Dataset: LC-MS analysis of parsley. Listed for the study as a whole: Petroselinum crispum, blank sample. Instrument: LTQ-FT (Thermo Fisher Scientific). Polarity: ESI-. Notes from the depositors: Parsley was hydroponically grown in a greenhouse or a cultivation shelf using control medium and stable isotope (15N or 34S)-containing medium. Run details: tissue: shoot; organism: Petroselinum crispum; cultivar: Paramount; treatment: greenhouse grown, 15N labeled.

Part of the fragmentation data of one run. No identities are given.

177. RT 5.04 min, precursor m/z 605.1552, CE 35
269.0978 (999), 311.0565 (50), 443.1631 (55), 473.1390 (339), 545.1539 (197), 563.1778 (473)

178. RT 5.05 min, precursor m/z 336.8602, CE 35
146.9107 (95), 190.9276 (999), 248.8560 (32), 262.8701 (49), 290.8101 (50), 292.7736 (764), 319.0405 (66)

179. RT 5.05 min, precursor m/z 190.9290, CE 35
146.8683 (999)

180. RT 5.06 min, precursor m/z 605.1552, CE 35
269.0840 (999), 270.0863 (590), 459.8525 (71), 473.3076 (162), 474.2571 (245), 497.7502 (30), 516.8171 (34), 532.8830 (31), 545.1114 (50), 546.3747 (242), 559.7394 (112), 562.7714 (60), 564.2302 (538), 565.0863 (35), 583.0511 (72), 587.8406 (64)

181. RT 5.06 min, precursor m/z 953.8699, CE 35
892.3752 (530), 917.0923 (999)

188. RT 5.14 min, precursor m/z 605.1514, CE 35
269.2141 (999), 311.3162 (85), 443.2639 (70), 473.2328 (345), 536.7914 (51), 545.3532 (146), 558.1876 (117), 558.8363 (30), 560.0776 (38), 563.3301 (533), 586.8858 (93)

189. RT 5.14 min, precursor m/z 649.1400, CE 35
435.1548 (115), 543.3276 (193), 558.6770 (121), 603.6131 (519), 605.1550 (999), 610.1538 (78), 613.3174 (143)

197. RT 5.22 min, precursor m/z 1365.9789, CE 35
465.2938 (116), 1106.0264 (57), 1205.9795 (999)

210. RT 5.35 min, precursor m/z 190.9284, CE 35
92.9219 (52), 127.0040 (38), 146.8288 (999), 173.0174 (63)

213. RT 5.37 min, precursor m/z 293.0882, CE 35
100.9557 (221), 125.0706 (154), 130.9106 (205), 160.9763 (741), 173.0508 (483), 190.9575 (101), 193.1050 (263), 194.9029 (102), 231.1235 (129), 233.2225 (319), 236.0669 (107), 246.9446 (159), 247.7540 (217), 249.0523 (999), 256.8513 (112), 264.1264 (146), 265.0649 (512), 274.7821 (637)

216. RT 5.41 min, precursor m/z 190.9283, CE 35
85.0730 (49), 92.9920 (34), 127.1035 (47), 146.8709 (999), 173.0016 (47)

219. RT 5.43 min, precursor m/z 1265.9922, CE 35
470.0994 (48), 1006.3071 (84), 1017.1982 (84), 1105.9470 (999), 1236.1349 (371)

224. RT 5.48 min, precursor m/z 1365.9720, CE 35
1205.8607 (999)

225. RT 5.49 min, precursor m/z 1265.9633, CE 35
1005.9047 (121), 1105.9559 (999), 1219.6782 (104)

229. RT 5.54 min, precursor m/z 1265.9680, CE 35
1006.1600 (40), 1105.9792 (999), 1176.4401 (38), 1243.2100 (184)

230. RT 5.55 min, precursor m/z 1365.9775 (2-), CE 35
1106.0923 (288), 1205.8831 (999), 1271.0085 (291), 1350.8422 (156)

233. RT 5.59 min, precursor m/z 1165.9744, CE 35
470.0105 (95), 905.8638 (69), 1006.0020 (999), 1136.7937 (120)

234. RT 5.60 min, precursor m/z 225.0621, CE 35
123.9282 (43), 163.0012 (49), 164.9200 (100), 179.0575 (999), 181.0428 (409), 207.0802 (179)

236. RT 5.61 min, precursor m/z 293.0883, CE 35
113.0503 (247), 148.9980 (267), 161.1098 (999), 191.1599 (78), 193.1696 (72), 221.0366 (66), 235.8857 (106), 237.1476 (53), 246.7381 (613), 248.9649 (533), 249.7374 (236), 251.8075 (244), 262.7210 (424), 265.0893 (307), 275.0165 (546), 277.9967 (261), 281.0109 (342)

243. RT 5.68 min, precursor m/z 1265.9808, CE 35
1105.8689 (999), 1106.5176 (107), 1185.1376 (84)

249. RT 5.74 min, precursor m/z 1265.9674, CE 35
1005.9088 (179), 1105.9746 (999), 1198.7871 (70), 1219.4410 (75)

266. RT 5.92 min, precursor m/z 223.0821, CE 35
163.0893 (999), 205.0485 (45)

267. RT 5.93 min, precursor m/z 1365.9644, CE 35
1006.1194 (68), 1106.1017 (166), 1205.8647 (999), 1320.1885 (103)

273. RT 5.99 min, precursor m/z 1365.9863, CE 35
1106.1343 (161), 1205.8135 (999), 1310.7714 (182)

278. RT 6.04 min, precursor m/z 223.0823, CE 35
163.0844 (999)

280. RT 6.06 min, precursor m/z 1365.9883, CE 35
1106.1084 (354), 1205.7682 (999)

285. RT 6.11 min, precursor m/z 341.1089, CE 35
143.1661 (84), 164.1364 (100), 179.0911 (999), 200.8435 (63), 223.8886 (43), 235.1398 (41), 236.9171 (63), 255.3223 (54), 283.2797 (39), 294.9748 (347), 296.8288 (836), 297.7707 (93), 322.8745 (323), 326.1059 (54)

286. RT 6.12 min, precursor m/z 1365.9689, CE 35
1106.0551 (325), 1205.9406 (999)

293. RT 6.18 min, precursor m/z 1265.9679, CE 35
1006.2012 (71), 1055.7690 (62), 1105.9535 (999)

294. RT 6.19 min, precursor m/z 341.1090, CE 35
113.0634 (112), 125.0424 (41), 143.1458 (92), 161.0215 (236), 179.0429 (999), 197.2385 (48), 200.8150 (96), 232.0456 (119), 251.0589 (55), 295.2657 (509), 296.9244 (715), 297.9004 (115), 312.9868 (191), 323.0120 (444), 331.1959 (44)

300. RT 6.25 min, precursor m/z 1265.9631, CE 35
1005.9869 (64), 1105.8813 (999)

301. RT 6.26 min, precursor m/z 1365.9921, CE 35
1105.9351 (106), 1205.9728 (999), 1355.7535 (318)

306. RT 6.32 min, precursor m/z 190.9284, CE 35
84.9432 (75), 92.9999 (38), 127.1056 (49), 146.9653 (999), 173.0063 (81)

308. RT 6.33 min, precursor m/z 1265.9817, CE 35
1006.0797 (63), 1105.8307 (999)

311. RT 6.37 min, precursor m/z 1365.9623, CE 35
1105.7424 (540), 1206.1207 (903), 1320.5178 (999)

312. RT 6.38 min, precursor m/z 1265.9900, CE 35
727.1906 (39), 1005.7933 (57), 1105.8362 (999), 1124.7869 (147)

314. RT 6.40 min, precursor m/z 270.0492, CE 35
149.0365 (365), 150.1683 (210), 158.9434 (80), 169.9919 (55), 173.1138 (80), 181.0860 (415), 184.9579 (50), 197.1608 (86), 201.1512 (222), 202.0591 (164), 206.0733 (70), 224.1965 (401), 225.1456 (999), 226.1547 (820), 226.9723 (428), 228.0949 (169), 240.1359 (65), 252.2478 (75)

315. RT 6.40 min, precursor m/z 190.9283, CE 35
85.0616 (102), 127.0584 (39), 146.9127 (999)

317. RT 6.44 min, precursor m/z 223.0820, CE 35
163.0904 (999)

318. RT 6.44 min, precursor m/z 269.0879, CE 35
149.0477 (261), 151.0681 (155), 181.1778 (102), 182.2116 (38), 183.0612 (84), 185.1176 (75), 195.8459 (76), 197.2082 (113), 198.0138 (41), 201.1641 (316), 202.0500 (42), 223.0142 (672), 224.0167 (54), 225.1170 (999), 226.1557 (95), 227.1236 (184), 241.1380 (33), 250.8990 (232)

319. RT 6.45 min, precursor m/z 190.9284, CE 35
85.1172 (79), 92.8973 (33), 111.0370 (48), 126.9866 (48), 146.8902 (999), 173.1043 (60)

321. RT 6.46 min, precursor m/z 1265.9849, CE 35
1005.8539 (802), 1106.0442 (999)

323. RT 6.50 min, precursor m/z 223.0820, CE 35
163.0788 (999)

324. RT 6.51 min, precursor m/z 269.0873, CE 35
149.0830 (405), 150.9775 (97), 157.9194 (46), 181.0598 (83), 183.0075 (149), 185.1101 (54), 200.9698 (153), 202.1041 (30), 203.0670 (45), 213.2121 (72), 223.0170 (643), 224.1101 (97), 225.1481 (999), 226.1157 (119), 227.0628 (228), 241.2391 (31), 250.8999 (250)

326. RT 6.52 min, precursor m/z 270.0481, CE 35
137.0708 (164), 148.9250 (455), 149.8480 (147), 151.0672 (296), 157.0168 (67), 170.9908 (47), 183.0260 (156), 185.1341 (60), 187.9940 (61), 202.2181 (234), 224.1228 (298), 225.0132 (999), 225.9846 (823), 227.1039 (432), 228.1836 (142), 241.1851 (288), 251.2554 (276), 251.9792 (165)

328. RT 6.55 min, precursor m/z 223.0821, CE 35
162.9868 (999)

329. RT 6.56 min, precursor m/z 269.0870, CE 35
149.1726 (367), 150.9535 (214), 159.1130 (32), 180.9614 (68), 183.0552 (125), 197.1390 (57), 201.0327 (210), 223.0240 (850), 224.1251 (62), 225.0981 (999), 226.0508 (72), 227.1437 (137), 240.8230 (55), 251.0295 (192), 252.0915 (42)

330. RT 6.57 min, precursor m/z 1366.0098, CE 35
1006.0251 (95), 1205.5905 (999), 1206.3276 (134), 1345.8807 (159)

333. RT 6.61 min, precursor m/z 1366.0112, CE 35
1006.0782 (124), 1105.9937 (160), 1185.4752 (59), 1205.8700 (999), 1226.1025 (102)

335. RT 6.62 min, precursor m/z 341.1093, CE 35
160.9962 (225), 169.1189 (155), 179.0342 (512), 195.0269 (107), 208.0244 (235), 251.0038 (151), 255.1837 (93), 279.1724 (59), 283.2899 (85), 295.0654 (999), 296.1909 (71), 296.8017 (919), 297.7261 (385), 309.8983 (60), 310.9093 (66), 312.6714 (130), 313.8235 (63), 322.8455 (559)

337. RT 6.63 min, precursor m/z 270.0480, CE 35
105.0797 (78), 148.9417 (315), 149.9972 (256), 151.0284 (241), 151.9186 (187), 181.0975 (367), 182.9822 (114), 198.9559 (153), 201.0440 (264), 202.0385 (284), 223.2823 (135), 224.1980 (168), 225.0815 (999), 225.9960 (961), 226.9818 (214), 242.2707 (132), 251.9738 (180), 253.0060 (88)

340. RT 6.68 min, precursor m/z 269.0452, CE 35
148.9598 (224), 151.0724 (162), 159.1324 (34), 181.1751 (71), 183.0324 (94), 185.2090 (41), 197.0152 (45), 201.0513 (119), 223.0112 (628), 224.2621 (84), 225.1845 (999), 226.1338 (119), 227.0324 (187), 250.9632 (122), 269.0488 (597)

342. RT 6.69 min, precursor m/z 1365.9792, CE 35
1105.9250 (999), 1206.1261 (880)

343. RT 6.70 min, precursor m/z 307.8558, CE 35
144.9934 (42), 163.0307 (198), 235.8287 (62), 261.8171 (89), 263.1697 (81), 263.8816 (999), 277.3027 (31), 280.1681 (55)

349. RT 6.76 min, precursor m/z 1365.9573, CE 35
1205.8549 (999)

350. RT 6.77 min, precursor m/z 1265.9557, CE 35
1006.0509 (86), 1105.8391 (999), 1124.4949 (39)

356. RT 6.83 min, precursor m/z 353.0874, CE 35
191.1431 (39), 218.8997 (30), 262.8892 (566), 265.0293 (70), 304.0391 (35), 306.9585 (999), 308.8227 (89)

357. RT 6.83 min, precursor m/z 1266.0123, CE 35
1005.5756 (145), 1006.2369 (50), 1105.8918 (999), 1166.9915 (127)

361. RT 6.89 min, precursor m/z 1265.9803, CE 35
894.2954 (50), 1005.8748 (140), 1105.8668 (999), 1221.9530 (116)

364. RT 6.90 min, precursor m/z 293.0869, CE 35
131.0917 (284), 142.9485 (59), 149.1044 (70), 161.0588 (219), 192.9357 (80), 202.8397 (245), 221.0351 (288), 232.8828 (161), 236.0581 (130), 246.8025 (453), 248.9518 (177), 249.8575 (129), 263.0904 (187), 265.1183 (245), 275.0333 (999), 275.8211 (64), 280.8337 (102), 293.0836 (711)

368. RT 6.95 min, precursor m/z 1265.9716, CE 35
1005.9792 (82), 1106.0293 (999), 1248.4199 (729)

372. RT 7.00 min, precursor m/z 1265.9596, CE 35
974.4541 (49), 1005.7743 (158), 1105.8196 (999), 1150.7408 (86), 1218.9755 (69)

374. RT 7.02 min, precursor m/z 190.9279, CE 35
85.0971 (52), 93.0508 (62), 127.0872 (56), 146.8329 (999), 171.1582 (32), 172.9882 (101)

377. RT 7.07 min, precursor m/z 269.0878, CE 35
107.0684 (45), 148.8580 (226), 150.9126 (177), 159.0088 (49), 169.0718 (67), 181.0390 (92), 183.1149 (120), 197.1362 (117), 201.2224 (214), 223.0819 (711), 224.1694 (158), 225.0559 (999), 225.9896 (82), 227.0186 (149), 241.1376 (71), 251.0696 (347)

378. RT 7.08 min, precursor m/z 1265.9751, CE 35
1006.1373 (59), 1105.9604 (999), 1219.3032 (71)

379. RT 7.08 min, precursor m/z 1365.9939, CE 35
1106.0782 (157), 1205.8354 (999)

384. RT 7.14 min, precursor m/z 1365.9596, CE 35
1205.7753 (999)

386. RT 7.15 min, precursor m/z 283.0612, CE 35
237.0472 (119), 239.0469 (152), 256.3032 (37), 265.1074 (97), 268.1806 (999)

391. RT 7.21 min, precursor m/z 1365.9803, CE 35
1205.9440 (999), 1319.4691 (49), 1343.9600 (191)

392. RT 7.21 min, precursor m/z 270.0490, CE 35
150.0057 (183), 151.0115 (69), 152.9510 (144), 172.0210 (58), 179.9322 (65), 181.9698 (72), 182.9721 (93), 198.0470 (226), 201.0803 (372), 202.1512 (57), 205.9909 (81), 208.2180 (61), 209.1911 (65), 222.9951 (211), 223.9130 (182), 225.2445 (999), 226.1070 (479), 252.8695 (118)

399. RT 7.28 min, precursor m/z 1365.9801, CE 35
1005.8981 (154), 1106.0950 (408), 1205.8542 (999)

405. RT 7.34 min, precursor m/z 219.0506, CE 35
147.1294 (44), 156.8674 (61), 172.9290 (723), 174.8247 (999), 176.1866 (32), 187.0798 (97), 201.0803 (327)

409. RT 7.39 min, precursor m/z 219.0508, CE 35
159.1073 (142), 160.9729 (71), 172.8680 (999), 174.9653 (719), 201.0861 (158), 204.2320 (89)

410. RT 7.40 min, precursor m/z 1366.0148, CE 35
1006.1604 (189), 1206.1301 (999), 1330.5332 (282)
